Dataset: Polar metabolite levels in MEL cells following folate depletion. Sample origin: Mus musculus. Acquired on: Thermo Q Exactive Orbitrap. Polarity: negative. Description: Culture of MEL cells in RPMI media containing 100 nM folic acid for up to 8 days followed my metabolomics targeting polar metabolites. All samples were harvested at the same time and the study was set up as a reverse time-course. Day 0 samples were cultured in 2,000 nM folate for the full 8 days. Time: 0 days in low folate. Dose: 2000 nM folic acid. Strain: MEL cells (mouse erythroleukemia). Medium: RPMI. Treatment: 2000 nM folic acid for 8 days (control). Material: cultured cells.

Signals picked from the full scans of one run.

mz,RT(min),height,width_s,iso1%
94.981,4.40,1.3e7,7,-
132.013,4.43,2.9e6,29,4
94.981,4.50,1.3e7,9,-
218.104,4.50,4.3e6,44,10
87.009,4.50,2.0e6,28,-
166.055,4.52,1.2e6,13,-
115.071,4.55,7.3e5,7,-
95.980,4.60,7.7e5,19,-
89.025,4.65,3.2e6,15,-
94.981,4.67,1.3e7,29,-
117.020,4.67,3.1e6,20,4
189.005,4.67,2.1e6,23,7
166.055,4.67,1.3e6,9,8
115.071,4.67,1.2e6,9,4
221.031,4.67,8.4e5,32,8
122.968,4.67,7.5e5,111,-
107.037,4.67,7.3e5,9,-
132.057,4.67,6.1e5,10,-
106.041,4.67,5.6e5,6,-
379.017,4.69,1.2e6,19,12
161.010,4.69,1.0e6,29,8
73.030,4.69,7.0e5,23,-
95.980,4.72,7.5e5,30,-
85.030,4.72,6.3e5,32,-
130.051,4.74,6.2e5,9,-
164.072,4.89,4.4e6,19,10
174.099,4.91,9.8e6,19,-
170.092,4.91,7.8e5,19,-
173.096,4.91,7.6e5,20,-
166.055,5.01,1.2e6,23,-
130.051,5.01,6.9e5,15,7
111.009,5.10,1.4e6,35,-
172.958,5.10,1.3e6,6,-
232.925,5.10,5.6e5,6,-
89.025,5.15,2.2e6,7,-
95.980,5.20,6.0e5,10,-
89.025,5.27,6.7e6,7,-
89.025,5.32,1.7e7,7,5
76.970,5.35,6.3e5,45,-
122.968,5.35,5.9e5,23,-
94.981,5.37,1.2e7,41,-
111.009,5.37,1.3e6,13,-
95.980,5.37,6.4e5,29,-
89.025,5.40,2.6e7,6,3
85.030,5.40,6.9e5,33,-
89.025,5.42,3.2e7,6,3
129.020,5.44,9.4e6,77,-
166.055,5.47,1.3e6,56,-
144.031,5.49,5.9e5,51,10
99.009,5.49,5.6e5,28,-
89.025,5.52,5.4e7,10,3
130.088,5.52,3.0e7,22,6
137.105,5.54,7.6e6,20,-
294.994,5.56,7.5e5,53,9
89.025,5.59,6.4e7,7,-
131.091,5.61,1.8e6,13,4
99.009,5.66,6.6e5,10,-
89.025,5.68,6.7e7,14,3
122.968,5.68,6.4e5,27,-
111.009,5.71,1.5e6,20,-
128.036,5.75,1.9e6,6,-
89.025,5.90,6.5e7,26,-
128.036,5.95,2.9e6,30,-
111.009,5.95,1.7e6,13,-
160.062,5.95,1.3e6,49,-
131.091,5.97,1.4e6,7,-
137.105,6.02,5.0e6,21,-
85.030,6.04,9.4e5,39,-
90.028,6.09,1.9e6,7,-
100.986,6.09,1.2e6,42,-
142.999,6.09,1.0e6,9,-
85.030,6.18,1.5e6,9,-
111.009,6.23,4.0e6,14,-
112.988,6.28,2.7e6,16,-
90.028,6.30,2.1e6,6,-
135.030,6.30,7.1e5,35,-
263.041,6.30,6.3e5,39,14
289.038,6.33,1.2e7,17,10
288.042,6.33,2.8e6,17,-
85.030,6.33,2.0e6,16,-
130.023,6.33,1.7e6,33,-
221.013,6.33,1.6e6,6,-
307.049,6.33,1.4e6,10,-
187.049,6.33,5.6e5,45,16
172.958,6.33,5.6e5,6,-
233.031,6.35,9.6e6,78,-
99.009,6.35,3.0e6,40,6
391.034,6.35,2.2e6,24,15
365.038,6.35,1.4e6,35,17
177.041,6.35,1.1e6,86,9
381.033,6.35,8.7e5,30,21
383.048,6.38,3.5e6,33,-
89.025,6.40,6.1e7,14,-
129.020,6.40,2.7e7,45,-
226.997,6.40,6.2e6,62,8
190.036,6.40,5.6e6,39,7
347.027,6.40,4.8e6,33,16
111.009,6.40,4.5e6,12,-
112.988,6.40,3.1e6,25,4
142.999,6.40,3.0e6,48,6
148.044,6.40,1.4e6,17,-
102.020,6.40,1.3e6,19,-
117.020,6.40,8.3e5,49,-
203.083,6.40,7.6e5,22,-
154.058,6.42,1.5e6,23,-
364.053,6.42,7.5e5,39,-
163.025,6.42,6.7e5,51,-
173.010,6.45,9.0e6,48,8
87.009,6.45,7.0e5,43,-
128.036,6.47,1.5e6,9,-
234.034,6.47,1.0e6,71,-
101.025,6.47,6.2e5,59,-
94.981,6.50,2.0e6,16,-
102.020,6.50,1.3e6,17,6
187.042,6.52,2.8e7,50,7
186.046,6.52,6.8e6,50,-
90.028,6.52,2.0e6,12,-
221.013,6.52,1.1e6,6,-
90.028,6.62,1.9e6,9,-
155.002,6.71,1.4e6,66,-
128.036,6.74,2.0e6,6,-
141.017,6.91,1.4e6,13,-
89.025,6.93,1.2e7,12,-
155.002,6.98,1.4e6,13,-
141.017,7.12,1.7e6,24,6
217.004,7.12,8.5e5,23,8
174.993,7.12,6.3e5,28,-
142.999,7.16,1.6e6,18,-
128.036,7.20,3.3e7,9,5
320.063,7.20,4.0e6,9,13
302.053,7.20,2.2e6,9,10
338.074,7.20,1.2e6,9,15
119.035,7.20,9.9e5,53,6
146.046,7.24,6.7e6,9,5
350.111,7.24,1.4e6,9,16
203.068,7.24,1.3e6,9,9
192.034,7.24,1.1e6,14,8
203.020,7.24,6.8e5,9,-
309.074,7.24,6.2e5,9,-
155.010,7.24,6.0e5,9,-
253.032,7.24,5.6e5,41,11
254.016,7.27,1.6e7,55,6
236.005,7.27,3.4e6,43,7
122.086,7.27,2.7e6,14,-
116.072,7.27,1.6e6,14,5
85.030,7.27,8.4e5,18,-
157.026,7.27,7.6e5,11,7
87.009,7.31,7.1e5,9,-
135.030,7.31,5.8e5,21,-
75.009,7.31,5.8e5,11,-
173.057,7.39,9.9e5,14,7
111.009,7.43,2.2e6,23,-
114.056,7.47,3.2e7,16,6
191.020,7.47,2.5e7,69,7
383.048,7.47,3.2e6,78,-
120.070,7.47,1.6e6,16,-
391.034,7.47,1.2e6,25,15
130.023,7.47,1.0e6,78,-
85.030,7.47,1.0e6,44,-
135.030,7.47,7.1e5,11,-
294.994,7.47,6.8e5,23,4
89.025,7.54,2.6e6,11,-
94.981,7.58,7.5e6,23,-
129.020,7.62,1.5e7,108,-
100.986,7.62,1.4e6,55,-
347.027,7.66,1.1e6,64,-
166.055,7.66,8.3e5,78,-
172.958,7.66,7.4e5,55,-
159.030,7.66,7.2e5,14,6
94.981,7.69,7.8e6,7,-
180.067,7.69,7.4e6,16,10
190.094,7.69,4.1e6,14,-
89.025,7.69,2.2e6,7,-
105.020,7.77,1.2e6,18,-
111.009,7.89,2.1e6,9,-
94.981,7.92,8.1e6,18,-
165.020,7.92,5.8e5,76,-
403.557,7.96,2.4e6,16,28
254.698,7.96,1.5e6,16,25
808.125,7.96,8.9e5,16,32
89.025,8.08,1.9e6,9,-
130.015,8.16,8.8e5,67,-
87.009,8.16,8.3e5,7,-
111.009,8.27,2.1e6,23,-
89.025,8.27,1.7e6,9,-
287.053,8.31,2.7e6,16,12
99.009,8.31,1.0e6,23,-
117.020,8.31,8.4e5,23,-
245.044,8.46,1.8e7,12,7
211.002,8.46,1.8e6,14,5
572.083,8.46,6.2e5,16,19
165.041,8.50,9.6e6,16,5
111.009,8.50,3.7e6,23,-
145.015,8.50,2.5e6,7,-
135.030,8.54,3.2e7,14,4
98.967,8.54,4.8e6,7,-
279.054,8.54,4.7e6,9,-
327.058,8.54,3.7e6,9,12
335.044,8.54,2.3e6,14,10
163.025,8.54,2.3e6,21,8
